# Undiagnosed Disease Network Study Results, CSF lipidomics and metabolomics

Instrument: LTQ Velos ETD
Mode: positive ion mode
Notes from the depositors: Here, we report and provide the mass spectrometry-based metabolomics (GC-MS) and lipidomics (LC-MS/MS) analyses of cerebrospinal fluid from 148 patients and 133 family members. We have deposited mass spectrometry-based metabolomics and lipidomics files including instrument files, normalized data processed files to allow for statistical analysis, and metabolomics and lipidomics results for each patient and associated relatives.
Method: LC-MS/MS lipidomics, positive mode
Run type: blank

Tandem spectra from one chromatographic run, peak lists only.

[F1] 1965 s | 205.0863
147.004	21
205.087	100

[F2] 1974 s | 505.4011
356.075	4
363.058	4
365.106	3
370.881	8
387.111	5
388.813	4
419.813	10
420.960	6
445.145	13
446.271	6
447.207	17
464.166	5
465.110	3
487.252	15
488.313	25
496.964	100

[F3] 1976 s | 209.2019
86.116	4
124.072	14
139.120	66
149.005	100
152.196	28
153.145	15
166.179	6
167.125	53
182.202	83
191.038	99
192.179	25
209.202	56

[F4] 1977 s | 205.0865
147.004	33
205.086	100

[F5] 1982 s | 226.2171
86.100	67
100.105	88
109.080	3
123.118	20
127.128	4
140.171	12
141.158	47
166.052	100
167.139	57
180.216	4
184.225	8
193.229	4
208.111	27
209.115	9

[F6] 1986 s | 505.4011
253.108	12
404.439	6
415.146	6
420.027	14
420.988	15
445.194	34
446.146	14
447.252	37
448.099	10
460.281	10
461.290	8
462.057	6
464.251	11
477.283	6
487.274	31
488.297	20
496.838	100
497.502	42

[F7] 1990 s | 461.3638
85.080	43
99.064	49
113.110	9
141.076	96
148.979	9
155.069	65
166.974	4
288.227	6
289.089	100
301.228	4
303.060	90
307.191	40
321.224	30
401.079	11
403.141	16
443.096	13
444.200	4
452.824	12

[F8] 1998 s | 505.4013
253.095	6
291.288	5
351.178	5
362.702	6
387.136	7
420.272	23
421.103	6
431.283	7
445.158	30
446.145	9
447.212	30
448.142	8
461.201	11
469.405	7
487.286	31
488.308	21
496.835	100
497.464	36

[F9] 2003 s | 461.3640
83.074	8
85.083	41
99.076	44
113.082	7
141.121	79
149.085	9
155.088	62
289.064	100
301.245	4
303.084	94
307.152	36
321.183	33
401.141	9
403.188	14
443.402	11
452.977	6

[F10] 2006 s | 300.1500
80.968	18
118.992	15
129.007	31
133.048	15
168.162	53
171.039	29
173.119	19
193.201	62
194.029	14
194.864	28
230.042	26
240.165	28
241.177	100
245.168	80
251.250	16
282.234	27
283.165	87
298.109	12

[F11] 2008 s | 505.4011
253.097	4
263.088	3
335.334	4
355.179	4
372.310	5
387.137	4
389.220	4
399.219	4
420.227	7
421.058	6
445.174	18
446.333	13
447.225	17
465.282	5
487.277	24
488.297	23
496.023	5
497.025	100

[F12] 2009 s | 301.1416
246.080	100

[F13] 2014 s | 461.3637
83.113	9
85.086	42
99.077	43
113.101	6
141.079	77
149.047	9
155.099	66
289.052	100
303.054	86
307.151	37
321.163	30
401.156	9
403.133	15
425.135	3
443.150	13
444.222	5
452.790	6

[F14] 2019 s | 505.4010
253.013	4
320.158	8
358.291	5
373.139	7
389.006	7
391.077	5
403.325	5
420.062	11
421.081	10
445.129	24
445.993	10
447.149	28
448.128	11
469.372	6
487.284	44
488.292	23
496.816	100
497.501	25

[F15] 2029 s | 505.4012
320.125	7
333.322	4
387.152	7
389.200	5
391.248	5
405.148	4
417.402	6
419.973	8
421.017	16
429.278	4
445.175	28
446.714	8
447.343	13
461.504	7
464.162	4
487.357	20
488.307	14
497.085	100

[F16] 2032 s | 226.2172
71.993	8
83.105	3
86.081	84
100.099	84
126.125	4
127.139	5
141.087	47
154.196	3
155.201	4
165.137	5
166.071	100
167.107	47
168.163	25
169.145	7
184.175	7
185.004	3
208.185	25
209.221	14

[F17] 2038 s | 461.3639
85.069	39
99.078	43
113.121	7
141.075	83
148.982	10
155.099	61
289.064	100
301.310	4
303.046	82
307.130	43
321.157	26
376.034	4
387.205	4
401.139	9
403.149	11
443.179	12
444.218	4
452.837	8

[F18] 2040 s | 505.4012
253.076	5
355.112	4
385.167	6
387.237	9
417.088	4
421.060	11
423.141	6
431.202	5
445.243	9
446.142	5
447.155	18
461.227	9
463.531	7
467.212	6
487.329	30
488.443	12
496.955	100
499.695	6
